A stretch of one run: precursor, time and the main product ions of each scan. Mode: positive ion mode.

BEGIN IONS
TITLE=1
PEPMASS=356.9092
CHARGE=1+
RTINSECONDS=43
305.8954 12
288.9215 401
287.8843 38
220.9340 819
152.9587 21
106.9511 27
90.9771 999
83.0611 15
END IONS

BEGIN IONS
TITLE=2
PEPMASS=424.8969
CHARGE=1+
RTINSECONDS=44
288.9216 541
226.9507 15
220.9337 755
158.9641 29
152.9581 26
114.8551 11
106.9509 54
90.9772 999
85.9033 11
END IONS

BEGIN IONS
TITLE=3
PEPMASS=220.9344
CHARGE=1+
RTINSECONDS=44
180.1018 71
164.0926 12
138.0913 45
121.0650 209
90.9772 999
85.0764 32
84.0645 11
83.0609 136
END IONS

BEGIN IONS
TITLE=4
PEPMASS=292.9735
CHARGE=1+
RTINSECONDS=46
265.0423 16
251.9840 11
246.9674 30
224.9857 114
207.9917 27
196.9903 18
187.0581 23
181.0095 365
178.9803 330
162.9976 12
156.9984 999
112.0872 146
107.0490 12
90.9771 55
87.9768 14
83.0609 67
END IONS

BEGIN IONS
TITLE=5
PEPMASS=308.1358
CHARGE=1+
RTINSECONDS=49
308.1353 999
293.9877 9
290.1237 41
276.1082 20
258.0987 7
244.0262 7
238.9361 8
232.1199 7
196.0206 365
174.0387 24
164.0931 194
156.9987 9
150.0771 10
144.0477 9
112.0873 6
107.0493 6
85.0766 13
83.0610 31
END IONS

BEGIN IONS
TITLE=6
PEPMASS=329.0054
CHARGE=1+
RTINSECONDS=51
329.0062 38
264.9861 35
264.8720 31
252.9963 29
250.9998 18
234.9899 21
226.8935 18
181.0096 46
180.0879 19
176.9894 69
174.9921 150
164.0929 153
159.0274 31
150.0769 35
137.0459 61
98.9846 999
83.0610 58
80.9486 18
END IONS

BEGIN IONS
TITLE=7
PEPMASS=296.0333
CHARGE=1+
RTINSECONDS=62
273.0166 893
264.1101 24
255.0060 472
245.0219 224
229.0269 999
227.0114 366
211.1443 38
211.0164 471
208.9999 24
197.0007 65
188.0227 35
164.0932 26
160.0320 132
159.0278 181
153.0656 39
141.9948 28
125.0713 57
97.0766 37
END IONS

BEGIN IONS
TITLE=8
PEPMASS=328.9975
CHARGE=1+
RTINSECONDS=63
328.9943 333
282.8843 18
264.9839 31
264.8724 44
252.9973 18
251.0008 14
226.8937 17
208.8834 16
176.9890 71
174.9920 116
171.0141 13
156.9981 16
137.0457 42
116.9950 12
100.9888 11
98.9846 999
90.9772 22
83.0609 11
END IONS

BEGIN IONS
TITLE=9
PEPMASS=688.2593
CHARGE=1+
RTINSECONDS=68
293.0988 60
253.0928 22
190.0416 35
189.0383 102
167.0563 999
127.0504 406
END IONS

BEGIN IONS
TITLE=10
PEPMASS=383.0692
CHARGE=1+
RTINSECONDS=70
304.7003 20
304.6721 27
282.8579 13
257.0460 20
257.0230 27
217.0196 25
211.0202 417
171.0140 414
149.0125 13
122.1648 11
90.9771 999
END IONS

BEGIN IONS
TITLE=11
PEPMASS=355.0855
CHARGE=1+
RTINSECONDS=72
332.0275 53
314.0178 277
286.0491 60
268.0141 64
245.0257 53
242.0341 96
234.1835 53
189.0385 999
188.0009 71
169.9897 67
137.0456 180
125.0830 67
97.0888 130
90.9773 55
83.0608 106
END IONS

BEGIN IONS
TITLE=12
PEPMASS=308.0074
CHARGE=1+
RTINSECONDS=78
290.1242 49
284.9915 182
280.0128 27
276.1087 22
275.0071 89
267.0773 74
266.9810 323
256.9966 999
241.0468 16
241.0016 22
238.9861 365
223.0359 13
222.9911 26
203.0787 20
164.0929 92
111.0444 82
85.0291 14
83.0611 17
END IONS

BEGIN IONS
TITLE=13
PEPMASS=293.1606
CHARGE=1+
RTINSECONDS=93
293.1610 725
275.1364 17
270.0355 17
270.0049 72
263.0960 111
262.0880 43
251.9933 113
228.9180 35
225.9787 60
222.0702 18
199.2405 17
170.0635 17
123.0800 18
112.0872 999
101.0598 18
98.9853 16
90.9770 31
83.0612 23
END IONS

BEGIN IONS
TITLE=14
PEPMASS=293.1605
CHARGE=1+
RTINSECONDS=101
293.1602 737
270.0054 103
263.0958 218
262.0883 75
251.9935 191
228.9182 42
225.9776 113
225.0360 30
222.0691 50
214.9504 24
130.0251 20
112.0872 999
83.0608 45
END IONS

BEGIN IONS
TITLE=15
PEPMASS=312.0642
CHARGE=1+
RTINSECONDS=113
307.0593 40
304.6779 77
289.0478 999
271.0375 315
261.0531 171
245.0582 689
243.0429 287
241.0258 47
227.0477 354
219.0059 39
213.0318 34
204.9902 62
188.9957 33
186.9796 53
186.0211 30
170.9845 40
153.1025 39
121.9667 31
END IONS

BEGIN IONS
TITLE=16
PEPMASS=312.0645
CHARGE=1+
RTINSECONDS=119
304.6951 86
289.0479 999
271.0370 265
268.0724 29
261.0531 143
245.0585 706
243.0422 243
229.0280 35
227.0475 337
225.0323 48
204.9906 75
188.9954 67
186.9797 64
170.9843 30
156.9693 40
90.9771 43
83.0607 41
END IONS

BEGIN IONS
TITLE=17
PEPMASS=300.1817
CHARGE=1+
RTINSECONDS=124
300.1815 870
283.1548 91
259.1150 999
258.1596 75
253.8804 43
241.1446 302
236.9899 19
224.1188 71
197.8907 20
185.1279 25
182.0961 39
164.0927 68
154.0648 33
153.1134 301
148.0756 52
112.0757 31
106.0655 168
83.0609 26
END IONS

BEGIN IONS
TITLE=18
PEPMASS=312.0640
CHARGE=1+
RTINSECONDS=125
304.6974 85
289.0478 999
271.0363 244
261.0533 141
245.0581 635
243.0419 242
241.0284 45
227.0476 349
204.9910 93
188.9959 50
186.9798 111
170.9848 46
168.9877 29
158.0600 37
90.9769 34
END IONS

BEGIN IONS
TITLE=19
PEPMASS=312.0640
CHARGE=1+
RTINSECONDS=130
304.7002 58
304.6679 62
289.0480 999
271.0368 276
268.0759 29
261.0533 157
245.0582 746
243.0428 269
241.0273 77
227.0477 302
204.9913 35
200.9964 45
197.0015 40
186.9804 45
186.0208 24
173.0008 40
156.9696 33
90.9773 39
END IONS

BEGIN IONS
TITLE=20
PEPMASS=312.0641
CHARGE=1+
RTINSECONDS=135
312.0634 23
304.7384 21
304.7092 45
304.6763 36
289.0480 999
271.0371 207
261.0530 137
245.0583 623
243.0424 220
241.0275 125
227.0475 250
200.9960 67
197.0010 22
186.0216 31
173.0012 29
156.9701 28
146.9852 28
117.9590 21
END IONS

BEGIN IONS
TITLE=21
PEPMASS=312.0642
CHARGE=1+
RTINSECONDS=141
307.0585 48
304.7047 36
304.6748 53
289.0480 999
271.0373 275
261.0528 153
245.0583 686
243.0424 209
241.0263 141
227.0475 294
204.9919 24
202.9744 29
200.9957 72
197.0005 37
173.0008 30
156.9688 37
146.9848 30
90.9770 33
END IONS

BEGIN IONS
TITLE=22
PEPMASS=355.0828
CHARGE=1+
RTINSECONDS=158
332.0670 101
314.0554 167
296.0453 83
272.0092 141
271.0013 22
253.9983 999
252.9906 40
228.0194 40
226.0040 60
224.9957 23
210.0084 105
169.9900 26
164.0932 22
158.9641 49
154.0741 22
153.0664 21
90.9772 165
83.0611 30
END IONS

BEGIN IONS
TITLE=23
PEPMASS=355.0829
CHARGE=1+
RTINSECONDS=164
332.0667 106
314.0554 141
296.0448 126
285.9879 26
282.0295 26
272.0090 173
271.0009 23
268.0509 19
253.9982 999
252.9904 28
228.0193 59
226.0034 69
210.0082 90
169.9897 44
154.0737 34
153.1150 21
138.0914 25
90.9772 55
END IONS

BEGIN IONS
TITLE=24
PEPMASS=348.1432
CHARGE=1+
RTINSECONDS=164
348.1426 154
304.6908 22
283.8716 16
262.0938 23
255.8805 12
241.0962 12
176.9894 16
160.0756 316
159.0679 999
158.0600 89
143.0700 11
132.0805 17
130.0649 33
118.0656 15
107.0492 11
98.9846 68
90.9771 14
83.0609 14
END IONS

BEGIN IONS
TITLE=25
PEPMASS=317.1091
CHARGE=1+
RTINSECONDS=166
317.1107 33
304.7297 14
304.7008 23
304.6731 24
300.1346 13
274.1172 17
271.1020 13
253.0943 20
249.1205 105
248.9001 31
215.0795 12
211.0868 15
197.0908 12
181.0234 16
174.1030 15
90.9772 999
84.9597 14
83.0610 23
END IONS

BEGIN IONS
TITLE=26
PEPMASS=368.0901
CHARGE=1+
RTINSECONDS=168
345.0743 999
338.0580 64
327.0636 859
317.0802 68
304.0655 52
301.0844 639
299.0674 476
297.0522 143
283.0737 511
281.0576 180
259.0017 46
257.0217 41
243.0062 52
240.9909 54
224.9969 50
191.0271 163
185.0008 52
83.0610 127
END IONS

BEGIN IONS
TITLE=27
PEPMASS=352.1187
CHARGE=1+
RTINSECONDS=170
352.1181 26
347.1120 310
329.1020 999
319.1178 165
311.0912 222
304.6802 39
301.1068 516
288.0936 80
287.0912 28
284.1087 28
283.0957 182
265.0860 23
232.1188 22
220.1192 77
102.9705 61
90.9772 46
84.9602 539
83.0611 35
END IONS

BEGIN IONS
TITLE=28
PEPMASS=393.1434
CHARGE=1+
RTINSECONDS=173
352.1183 25
347.1126 366
329.1019 999
319.1171 92
311.0910 99
301.1069 183
283.0966 32
265.0863 10
214.0951 15
102.9707 25
84.9603 329
83.0609 27
END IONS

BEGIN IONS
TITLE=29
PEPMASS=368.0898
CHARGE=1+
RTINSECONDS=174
368.0944 33
345.0739 801
327.0634 999
317.0790 80
301.0842 535
299.0685 622
297.0529 130
283.0736 400
283.0361 24
281.0577 104
271.0018 32
259.0013 26
257.0216 59
240.9898 50
211.0165 49
209.1286 38
185.0005 31
83.0609 27
END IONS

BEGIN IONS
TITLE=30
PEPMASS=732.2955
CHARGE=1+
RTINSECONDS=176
525.1928 25
524.1899 55
507.1877 71
506.1829 145
460.1526 369
353.0800 28
345.0732 36
341.0697 21
311.1051 19
299.0681 46
280.0266 701
279.0260 41
259.1158 35
252.0317 999
251.0340 25
234.0215 68
219.9824 45
121.0652 30
END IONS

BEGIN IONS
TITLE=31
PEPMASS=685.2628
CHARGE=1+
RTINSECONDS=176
524.1936 22
506.1838 128
460.1524 68
459.1452 271
413.1166 79
400.1066 141
299.0684 44
294.0317 30
281.0283 103
280.0264 621
253.0356 96
252.0317 999
249.0096 20
236.0371 27
234.0213 78
205.9899 79
202.0834 37
121.0649 36
END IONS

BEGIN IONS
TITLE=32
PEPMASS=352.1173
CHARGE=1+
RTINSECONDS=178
352.1179 26
347.1116 248
329.1021 999
319.1175 143
311.0909 258
306.1050 28
304.7008 31
304.6717 39
301.1069 761
288.0946 62
283.0961 242
265.0880 49
232.1194 130
202.0837 42
121.0650 32
102.9709 29
84.9603 368
83.0607 33
END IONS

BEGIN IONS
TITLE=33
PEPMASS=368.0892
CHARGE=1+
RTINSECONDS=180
345.0737 663
327.0633 999
317.0793 84
308.0457 43
304.0664 105
303.0634 46
301.0841 333
299.0685 646
297.0529 98
283.0732 328
281.0569 95
260.0761 36
257.0220 55
240.9914 39
180.1018 57
121.0649 62
86.0966 36
83.0608 85
END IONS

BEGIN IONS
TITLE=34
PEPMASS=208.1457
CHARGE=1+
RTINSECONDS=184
208.1447 586
167.1175 19
166.1339 40
162.0073 22
149.1073 999
143.9968 269
138.0913 57
125.9864 192
121.0650 190
120.9810 22
102.9706 110
84.9602 859
END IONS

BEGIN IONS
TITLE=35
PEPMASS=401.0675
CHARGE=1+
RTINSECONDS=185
401.0672 53
378.0509 999
360.0405 689
332.0463 295
318.0294 270
316.0140 276
314.0345 858
304.0505 112
304.0143 71
300.0203 49
289.0272 87
288.0201 112
286.0399 234
268.9857 61
240.9907 78
239.9829 52
231.0340 52
179.9867 61
END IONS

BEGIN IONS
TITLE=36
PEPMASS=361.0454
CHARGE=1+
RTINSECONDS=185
361.0470 335
333.0527 999
317.0576 214
315.0428 221
304.6902 74
298.1187 223
255.1243 60
251.1022 78
202.0308 123
137.0455 104
132.0446 45
124.0871 881
123.0793 357
122.0689 64
121.0648 81
110.0716 544
91.0547 43
83.0609 85
END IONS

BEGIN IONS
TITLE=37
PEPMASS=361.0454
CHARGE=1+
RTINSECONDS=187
361.0469 252
333.0529 861
317.0583 123
316.1310 39
315.0424 193
298.1189 175
282.1138 67
278.0484 31
269.0389 28
240.9907 35
221.1404 48
202.0320 82
137.0458 36
132.0443 29
124.0871 999
123.0793 466
110.0716 701
83.0609 36
END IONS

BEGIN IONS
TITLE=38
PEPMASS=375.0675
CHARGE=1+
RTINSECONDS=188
375.0668 100
352.0516 732
334.0410 183
318.0296 440
314.0347 560
308.0249 120
306.0458 980
304.0506 213
290.0135 300
289.0268 202
288.0188 141
286.0400 174
240.9906 128
228.1062 104
227.1023 82
214.9912 94
196.0652 999
151.0979 201
END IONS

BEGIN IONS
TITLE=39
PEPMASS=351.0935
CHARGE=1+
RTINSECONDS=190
310.1150 11
305.0871 490
283.1052 999
246.0220 12
214.0326 43
90.9772 588
83.0608 41
END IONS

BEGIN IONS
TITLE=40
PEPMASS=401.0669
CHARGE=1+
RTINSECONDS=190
378.0508 999
360.0403 753
332.0473 311
319.0380 268
318.0297 328
317.0239 56
316.0140 271
314.0344 909
304.0502 170
291.0423 699
289.0255 111
288.0181 101
286.0396 270
240.9908 73
239.9832 67
179.9870 70
165.9714 60
159.0278 72
END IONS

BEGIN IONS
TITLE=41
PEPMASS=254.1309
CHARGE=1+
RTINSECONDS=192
236.1179 16
225.9148 13
213.9231 50
212.9387 26
209.1273 11
209.1076 17
198.1048 161
198.0883 23
181.1331 26
181.0760 999
169.0761 24
163.0600 23
162.0777 36
154.0652 14
145.0500 18
91.0547 762
90.9771 125
85.0290 22
END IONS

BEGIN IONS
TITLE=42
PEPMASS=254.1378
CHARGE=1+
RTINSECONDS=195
254.1416 999
236.1199 11
213.9237 19
213.1497 11
213.0666 9
198.1037 98
181.1332 9
181.0759 522
169.0762 9
163.0605 14
162.0773 26
145.0499 12
127.0390 10
121.0651 9
107.0607 18
91.0547 671
90.9772 45
85.0288 15
END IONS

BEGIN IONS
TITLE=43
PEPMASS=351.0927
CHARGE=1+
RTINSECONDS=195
333.0540 11
318.0511 14
305.1227 15
305.0872 355
283.1051 887
266.0816 11
246.0218 10
214.0332 14
198.1284 13
182.9433 13
91.0550 13
90.9771 999
83.0609 39
END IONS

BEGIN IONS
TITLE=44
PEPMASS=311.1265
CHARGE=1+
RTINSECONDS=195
311.1263 666
293.1723 28
281.0727 11
275.1493 118
175.0346 14
164.0930 81
160.0754 16
158.0595 14
155.0928 105
148.9374 10
148.0759 51
130.0650 21
121.0653 12
112.0872 999
95.0604 10
83.0608 42
END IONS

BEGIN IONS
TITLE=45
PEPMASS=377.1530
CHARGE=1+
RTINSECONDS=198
377.1517 458
345.1304 276
336.1226 31
331.1173 235
313.1067 778
303.1226 58
295.0957 80
285.1116 166
267.1016 30
243.0875 203
230.1141 16
216.0879 999
198.1279 19
137.0459 14
102.9706 18
99.0444 16
91.0546 28
84.9602 239
END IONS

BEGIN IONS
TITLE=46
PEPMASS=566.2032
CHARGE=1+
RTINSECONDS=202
538.2086 174
510.2127 119
474.1928 68
374.0766 73
356.0666 834
329.0793 106
328.0718 122
310.0609 179
296.0456 58
285.0544 78
282.0659 141
272.0090 145
266.0343 57
253.9984 999
228.0192 59
226.0034 103
210.0081 75
154.0740 62
END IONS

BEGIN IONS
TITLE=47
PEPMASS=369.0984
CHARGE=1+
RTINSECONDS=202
346.0820 68
328.0716 96
310.0617 17
296.0440 21
295.0247 22
282.0662 26
272.0088 130
271.0007 15
253.9983 999
252.9907 21
228.0191 55
226.0035 77
210.0084 115
169.9901 18
158.9639 35
154.0738 21
153.0658 22
90.9771 133
END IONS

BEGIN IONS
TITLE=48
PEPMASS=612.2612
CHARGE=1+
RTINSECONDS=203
524.1926 143
492.2041 229
408.1327 145
404.1042 216
390.1258 133
386.0928 350
374.0925 332
372.1133 999
361.0482 142
347.0677 124
334.0608 165
333.0533 241
330.0297 551
329.0217 185
316.0491 159
288.0197 127
280.0507 123
246.0213 280
END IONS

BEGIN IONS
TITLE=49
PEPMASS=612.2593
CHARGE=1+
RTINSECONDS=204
493.2083 107
492.2011 151
408.1348 138
404.1024 200
390.1223 124
386.0933 311
374.0918 429
372.1133 999
368.0833 149
347.0686 129
334.0603 146
333.0538 171
330.0296 694
329.0213 181
316.0497 148
288.0189 135
280.0501 119
246.0206 223
END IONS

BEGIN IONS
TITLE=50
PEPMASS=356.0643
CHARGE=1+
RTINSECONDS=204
333.0711 72
315.1093 77
296.0458 106
285.0554 136
282.0666 167
272.0101 165
267.0064 75
253.9983 999
252.9910 65
249.1040 84
239.0499 132
228.0192 102
226.0028 175
210.0096 135
164.0936 84
154.0742 153
153.0658 63
83.0611 130
END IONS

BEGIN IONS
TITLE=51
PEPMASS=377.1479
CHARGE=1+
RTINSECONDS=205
336.1233 34
331.1172 302
313.1067 999
303.1223 75
295.0961 103
285.1119 164
267.1012 41
216.0876 13
102.9707 23
84.9602 299
83.0609 13
END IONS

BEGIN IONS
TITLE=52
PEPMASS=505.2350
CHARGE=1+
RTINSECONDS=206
419.1500 56
375.8011 55
331.1187 310
320.9671 55
313.1070 999
295.0958 96
285.1119 222
267.0497 96
266.0481 102
226.9517 104
211.1430 72
158.9645 91
90.9773 128
84.9603 244
END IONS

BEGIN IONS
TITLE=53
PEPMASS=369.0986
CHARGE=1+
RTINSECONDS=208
346.0821 46
333.1594 82
328.0716 87
326.1259 61
298.1307 40
291.1486 45
291.1124 76
282.0666 22
272.0087 102
263.1172 20
253.9982 999
249.1020 74
228.0191 44
226.0033 102
210.0085 118
158.9637 29
154.0735 23
90.9771 130
END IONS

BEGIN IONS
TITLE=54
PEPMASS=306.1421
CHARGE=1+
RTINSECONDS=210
306.1420 999
277.8929 31
265.1120 79
253.1806 26
223.0688 781
221.1262 44
206.0419 68
204.0742 492
200.1073 36
158.0606 20
138.0525 209
131.0602 18
126.0162 123
125.0961 40
113.0950 39
107.0494 25
85.0649 23
83.0609 23
END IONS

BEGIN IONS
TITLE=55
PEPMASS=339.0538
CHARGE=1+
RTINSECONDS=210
339.0526 999
321.1452 14
298.0684 9
294.1597 9
257.0413 9
196.9783 42
172.1122 7
170.9626 219
165.0908 7
137.0459 41
132.0567 7
130.0777 11
116.0624 25
83.0609 621
END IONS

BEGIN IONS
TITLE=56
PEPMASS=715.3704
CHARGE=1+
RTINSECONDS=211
523.2413 23
505.2332 165
477.2360 19
336.1234 28
331.1175 316
313.1069 999
303.1228 78
295.0960 109
285.1121 142
267.1007 21
102.9708 13
84.9603 161
END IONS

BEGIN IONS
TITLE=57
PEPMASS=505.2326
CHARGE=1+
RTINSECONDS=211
461.8327 22
336.1228 51
331.1173 269
313.1067 999
303.1225 110
297.3692 22
295.0948 126
285.1122 268
267.1016 29
211.1450 47
133.9330 20
102.9710 29
91.9203 22
90.9772 49
86.0963 17
84.9603 260
83.0606 32
END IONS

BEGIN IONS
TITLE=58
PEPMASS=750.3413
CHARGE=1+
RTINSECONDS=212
540.2012 93
538.2072 61
512.2089 999
474.1934 73
451.1431 81
449.1467 150
396.1252 110
354.1274 110
348.0776 268
345.0780 62
330.0669 150
303.0795 116
282.0663 71
253.9981 261
246.0098 62
227.9989 62
154.0736 182
124.0758 74
END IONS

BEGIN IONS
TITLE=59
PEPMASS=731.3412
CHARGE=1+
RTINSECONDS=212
521.2054 164
516.2289 29
493.2108 999
475.2007 190
352.0938 45
346.8229 22
329.0794 643
328.0831 33
311.0686 627
301.0844 22
285.0893 287
283.0745 82
283.0396 27
281.0585 82
267.0789 305
235.1374 22
208.2667 24
169.0060 23
END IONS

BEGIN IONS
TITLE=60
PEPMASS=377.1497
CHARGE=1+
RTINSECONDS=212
336.1229 34
331.1174 293
313.1069 999
303.1226 99
295.0960 100
285.1120 189
267.1011 46
112.0872 14
102.9704 26
84.9603 275
END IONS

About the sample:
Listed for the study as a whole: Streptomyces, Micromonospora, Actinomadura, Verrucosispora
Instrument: Q Exactive
Preparation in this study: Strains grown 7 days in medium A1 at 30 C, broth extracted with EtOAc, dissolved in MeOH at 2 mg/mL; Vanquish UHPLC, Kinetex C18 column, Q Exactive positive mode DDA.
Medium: medium A1
Extract: ethyl acetate
Material: bacterial culture crude extract
Time: 7 days
Method: Q Exactive, C18, positive mode
Strain: PTE-031
Title: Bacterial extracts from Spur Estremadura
